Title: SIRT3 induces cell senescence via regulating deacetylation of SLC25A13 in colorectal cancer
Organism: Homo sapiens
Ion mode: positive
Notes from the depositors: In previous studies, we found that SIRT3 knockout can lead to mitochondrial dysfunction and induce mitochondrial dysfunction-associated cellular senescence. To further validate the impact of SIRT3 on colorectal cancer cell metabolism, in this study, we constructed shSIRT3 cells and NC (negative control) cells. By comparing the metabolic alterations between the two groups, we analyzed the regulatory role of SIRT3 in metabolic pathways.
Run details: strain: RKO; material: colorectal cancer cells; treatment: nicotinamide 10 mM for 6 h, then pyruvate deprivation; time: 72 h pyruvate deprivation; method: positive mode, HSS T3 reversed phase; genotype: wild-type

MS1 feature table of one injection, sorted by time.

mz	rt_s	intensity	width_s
541.3322	764	9.9e5	4
324.2880	765	2.1e6	5
327.2489	765	5.7e5	8
403.2821	766	9.5e5	3
240.1736	766	6.3e5	4
147.0969	766	6.3e5	19
339.3349	766	3.8e5	8
329.2670	767	1.6e6	5
311.2563	767	6.6e5	4
232.1685	767	5.0e5	5
125.0899	768	3.9e6	4
350.3036	768	6.8e5	6
254.2466	768	4.3e5	5
228.2311	769	1.4e6	4
200.1999	769	1.2e6	7
357.1492	769	5.5e5	4
373.2499	769	4.2e5	5
121.0230	769	3.7e5	21
326.3400	770	3.3e6	7
147.0861	772	7.0e5	21
99.0137	772	3.8e5	4
294.0965	773	1.5e6	4
326.3036	773	6.5e5	9
329.2669	774	2.2e6	4
379.2822	774	1.7e6	5
199.1683	774	1.6e6	4
311.2564	774	1.1e6	4
111.1167	774	8.9e5	4
473.3160	774	7.6e5	6
237.2201	774	7.1e5	4
495.2974	774	6.2e5	6
228.1948	774	5.7e5	7
187.9995	774	4.9e5	4
233.1230	774	4.2e5	4
354.3347	775	1.0e6	6
336.2514	775	4.1e5	7
439.3007	776	4.8e6	5
357.2986	776	7.7e5	6
399.3076	776	7.6e5	5
434.3457	776	5.1e5	4
279.2304	777	3.4e6	6
88.0759	777	2.2e6	23
263.2356	777	1.8e6	4
700.5682	777	6.0e5	18
125.0898	778	4.6e6	4
556.4390	778	1.6e6	11
401.3391	778	1.5e6	7
600.4650	778	1.1e6	11
518.3724	778	5.1e5	14
501.3372	779	3.1e6	5
319.2978	779	2.4e6	6
102.1277	779	1.9e6	8
496.3819	779	1.3e6	4
561.3943	779	1.0e6	13
399.3923	779	8.8e5	6
317.3035	779	5.7e5	5
392.2904	779	5.5e5	7
353.1190	779	4.0e5	4
312.3245	780	1.9e6	10
512.4133	780	1.8e6	11
293.2822	780	6.5e5	7
286.2726	780	4.0e5	10
334.3089	780	3.5e5	14
81.0450	781	4.7e6	4
101.0709	781	2.6e6	4
99.0553	781	2.6e6	7
125.0836	781	2.0e6	9
473.3425	781	1.9e6	12
115.0500	781	1.9e6	6
468.3872	781	1.9e6	11
76.0397	781	1.8e6	6
386.2669	781	1.7e6	4
424.3609	781	1.6e6	11
113.0707	781	1.4e6	6
242.2465	781	1.1e6	4
102.0549	781	9.7e5	5
112.0503	781	9.5e5	5
400.2465	781	7.8e5	4
430.3198	781	6.9e5	7
587.3457	781	5.7e5	4
138.0656	781	5.3e5	7
86.0603	781	4.7e5	6
150.1019	781	4.7e5	7
408.3662	781	4.5e5	11
95.0605	781	4.2e5	8
82.0654	781	3.9e5	7
113.0343	781	3.4e5	6
380.3352	782	1.0e6	11
688.5167	782	4.5e5	11
452.3922	782	3.8e5	13
150.1271	783	5.4e6	21
340.3556	783	3.3e6	12
355.2810	783	1.2e6	5
644.4910	783	7.7e5	5
328.3015	783	5.5e5	15
649.4462	783	4.3e5	5
257.2654	784	1.2e6	16
605.4202	784	7.8e5	6
601.4678	784	4.3e5	4
228.2311	784	4.0e5	5
297.2886	785	4.1e5	14
352.3190	786	5.0e6	6
577.3642	786	1.4e6	5
517.3686	786	1.4e6	12
367.3338	786	6.9e5	12
298.3087	786	4.9e5	7
527.3530	786	4.1e5	4
429.3163	787	2.6e6	13
385.2903	787	1.9e6	7
341.2643	787	1.0e6	13
383.3288	787	8.9e5	7
297.2386	787	4.1e5	8
363.3083	787	3.8e5	12
383.3495	788	8.1e5	6
306.2775	788	6.2e5	9
308.1417	789	2.4e6	4
387.2657	789	6.1e5	3
88.1123	789	4.9e5	38
91.0544	789	6.5e5	6
362.2668	790	2.7e6	4
146.9797	790	2.0e6	67
142.0968	790	1.8e6	6
376.2461	790	1.4e6	5
287.2352	790	9.3e5	4
427.3007	790	6.7e5	5
386.3065	790	3.6e5	14
321.3135	791	4.6e6	9
374.3008	791	2.8e6	13
804.5474	791	1.1e6	8
84.5842	791	7.7e5	11
268.2621	791	5.9e5	11
96.8407	791	5.8e5	7
546.3516	791	5.1e5	12
743.5715	791	5.1e5	11
379.3663	791	3.9e5	10
132.0762	791	3.6e5	5
740.5519	792	4.7e6	8
809.5817	792	4.3e6	8
518.3192	792	3.9e6	7
806.5627	792	3.1e6	8
728.5161	792	2.4e6	7
563.3459	792	1.4e6	4
790.5670	792	1.3e6	9
738.5362	792	1.2e6	8
742.5306	792	1.2e6	9
830.5622	792	1.0e6	8
752.5153	792	9.3e5	15
283.2615	792	8.3e5	4
814.5669	792	8.2e5	7
726.4998	792	8.1e5	7
86.9508	792	7.4e5	8
817.5868	792	7.0e5	7
712.5209	792	6.9e5	6
770.5036	792	6.9e5	12
833.5826	792	6.2e5	7
764.5520	792	5.8e5	8
240.2309	792	5.7e5	9
83.8362	792	5.3e5	7
377.0933	792	4.7e5	8
796.5200	792	4.6e5	7
828.5462	792	4.5e5	7
568.3342	792	4.2e5	15
603.3792	792	3.8e5	5
86.9493	792	3.6e5	8
86.7268	792	3.5e5	7
421.1081	793	3.2e6	14
338.3615	793	2.3e6	10
312.2515	793	2.3e6	5
675.6723	793	1.6e6	7
412.2927	793	1.6e6	5
794.5613	793	1.4e6	7
714.5369	793	1.3e6	8
657.1751	793	1.0e6	19
96.8420	793	9.4e5	7
449.3574	793	8.6e5	9
767.5714	793	7.7e5	7
406.3267	793	7.3e5	9
338.5426	793	6.5e5	6
673.6567	793	6.4e5	6
469.2901	793	6.3e5	4
303.3028	793	6.1e5	11
387.2455	793	6.0e5	4
856.5777	793	5.8e5	10
455.3110	793	5.6e5	4
338.3736	793	5.3e5	8
530.3197	793	4.6e5	9
414.2900	793	4.0e5	6
102.1277	794	3.7e6	19
390.3114	794	9.6e5	6
465.1458	794	8.2e5	19
301.2870	794	3.7e5	6
319.2978	795	4.6e6	7
331.2616	795	2.6e6	4
104.1069	795	1.7e6	38
255.2305	795	1.3e6	6
497.2850	795	9.5e5	5
226.2154	795	7.2e5	8
339.3264	795	5.8e5	9
417.3200	795	5.5e5	4
707.4882	795	4.5e5	8
212.1999	795	4.2e5	10
198.1843	795	4.2e5	9
388.2824	795	3.6e5	4
146.9797	796	3.9e6	16
242.2465	796	2.1e6	5
685.4318	796	1.6e6	16
90.9768	796	1.6e6	9
476.3556	796	1.2e6	4
453.3164	796	9.1e5	4
381.2982	796	6.8e5	4
429.3700	796	6.7e5	7
285.2966	796	5.7e5	15
238.2154	796	4.2e5	5
504.3868	796	4.2e5	5
575.4099	797	1.8e6	9
619.4356	797	1.4e6	9
254.2465	797	1.0e6	10
663.4601	797	8.6e5	7
261.1296	797	6.8e5	22
147.0842	797	5.2e5	6
722.5509	797	5.1e5	15
772.5202	797	4.7e5	21
472.4105	797	4.7e5	8
178.1218	797	4.5e5	12
746.5062	797	3.6e5	12
531.3843	798	2.4e6	10
313.2721	798	6.7e5	4
105.0423	799	4.5e6	15
487.3582	799	2.8e6	10
331.2824	799	9.4e5	4
124.0819	799	3.8e5	10
443.3320	800	4.2e6	9
399.3060	800	3.7e6	10
537.3078	800	2.7e6	6
355.2799	800	2.1e6	10
270.2777	800	1.4e6	5
515.3260	800	7.7e5	6
147.0859	800	7.4e5	4
263.2356	800	7.2e5	7
702.5332	800	5.1e5	9
311.2541	800	5.0e5	5
518.3193	801	2.9e6	5
766.5679	801	1.7e6	5
338.2672	801	1.6e6	6
807.5667	801	1.6e6	6
790.5673	801	1.5e6	5
738.5365	801	1.5e6	5
816.5828	801	1.5e6	5
281.2460	801	1.3e6	7
714.5370	801	1.3e6	5
832.5788	801	1.1e6	7
830.5622	801	1.1e6	5
360.2547	801	1.1e6	7
298.3089	801	1.1e6	7
798.5342	801	9.9e5	6
814.5668	801	9.7e5	5
86.9508	801	7.9e5	5
352.2465	801	7.4e5	6
795.5659	801	7.3e5	7
712.5205	801	5.7e5	6
856.5787	801	5.7e5	5
796.5193	801	5.3e5	5
805.5504	801	5.1e5	5
83.8363	801	5.0e5	5
743.5360	801	4.9e5	8
503.2912	801	4.5e5	17
86.9493	801	4.4e5	5
828.5455	801	4.3e5	6
824.5509	801	4.2e5	6
802.5300	801	4.0e5	5
86.7269	801	3.9e5	4
124.0828	801	3.9e5	8
765.5559	801	3.6e5	5
700.5232	801	3.6e5	8
740.5521	802	5.3e6	5
728.5165	802	2.6e6	5
614.4804	802	1.5e6	9
769.5506	802	1.5e6	8
658.5062	802	7.9e5	9
86.0967	802	6.6e5	4
147.0984	802	5.2e5	6
109.0759	802	4.2e5	14
83.0606	803	5.2e6	5
526.4289	804	3.8e6	8
570.4546	804	2.9e6	8
358.2754	804	1.8e6	8
137.1067	804	1.1e6	14
660.4002	804	7.6e5	5
149.0977	804	4.5e5	13
681.4793	804	3.9e5	8
279.2306	804	3.7e5	6
482.4028	804	4.8e6	7
438.3766	804	4.2e6	6
228.2311	804	3.6e6	6
394.3508	804	3.4e6	6
297.2885	804	3.1e6	5
357.2981	804	2.6e6	5
350.3247	804	1.6e6	6
378.3325	804	1.3e6	5
174.1270	804	6.4e5	4
331.2614	804	5.4e5	4
326.3400	804	4.6e5	5
123.0913	805	2.3e6	14
356.3504	805	2.2e6	5
281.2123	805	6.9e5	4
391.2819	805	5.1e5	5
224.1270	806	5.3e6	11
330.2443	806	3.9e6	4
376.3165	806	2.5e6	5
194.1167	806	2.2e6	9
663.4494	806	1.5e6	6
416.1528	806	1.1e6	6
652.2201	806	3.9e5	6
139.9857	807	2.5e6	4
208.0384	808	3.7e6	3
255.6441	808	3.7e6	3
508.3374	808	3.5e6	3
354.9301	808	3.1e6	3
701.5549	808	2.9e6	4
788.6036	808	2.8e6	3
502.2887	808	2.5e6	3
703.5706	808	2.4e6	3
546.3530	808	2.4e6	4
744.5855	808	2.3e6	6
692.5548	808	2.2e6	3
746.6004	808	2.1e6	3
243.0011	808	1.9e6	6
185.9825	808	1.7e6	5
731.6019	808	1.6e6	4
524.3686	808	1.4e6	6
95.0440	808	1.0e6	3
112.5178	809	5.2e6	6
137.9978	809	5.0e6	3
836.5387	809	4.8e6	4
97.9914	809	4.7e6	4
268.6162	809	4.6e6	2
99.5312	809	4.5e6	4
466.3271	809	4.4e6	4
163.9899	809	4.3e6	6
178.9899	809	4.0e6	9
125.9858	809	4.0e6	3
108.0227	809	3.6e6	6
446.7332	809	3.6e6	3
239.2357	809	3.5e6	3
201.9747	809	3.4e6	7
130.0344	809	3.1e6	3
339.2876	809	2.9e6	4
288.6379	809	2.8e6	2
265.2512	809	2.6e6	4
234.1308	809	2.5e6	7
235.1310	809	2.4e6	3
108.5175	809	2.2e6	4
267.1178	809	2.2e6	4
195.0191	809	2.2e6	3
203.0208	809	1.9e6	4
296.6351	809	1.9e6	3
331.2827	809	1.8e6	3
187.9996	809	1.8e6	8
168.9796	809	1.7e6	3
120.5269	809	1.7e6	4
471.2362	809	1.6e6	2
223.0138	809	1.5e6	5
215.9827	809	1.4e6	2
313.2721	809	1.3e6	5
295.6349	809	1.2e6	5
203.9703	809	1.2e6	8
195.0081	809	1.2e6	5
369.3497	809	1.1e6	19
90.0076	809	1.1e6	6
297.1455	809	1.0e6	3
236.1287	809	9.9e5	3
462.2956	809	9.9e5	3
788.5387	809	8.8e5	5
812.5389	809	8.8e5	4
625.5154	809	8.6e5	4
157.9875	809	8.3e5	8
244.9965	809	7.8e5	3
82.0528	809	7.2e5	8
115.9638	810	4.1e6	6
166.9900	810	3.6e6	14
198.0163	810	3.2e6	6
181.9769	810	3.1e6	13
180.0210	810	2.6e6	11
193.0056	810	2.5e6	11
112.9665	810	2.4e6	14
110.0155	810	2.0e6	2
117.9592	810	1.8e6	9
200.0117	810	1.6e6	5
275.1215	810	1.6e6	7
221.0110	810	1.4e6	8
491.1833	810	1.3e6	3
179.9848	810	1.3e6	11
129.9581	810	1.1e6	13
237.0189	810	8.0e5	13
526.3112	810	7.9e5	4
131.0216	810	6.8e5	4
129.5352	810	6.2e5	14
242.0336	811	3.7e6	50
153.0103	811	2.8e6	21
125.5291	811	2.7e6	14
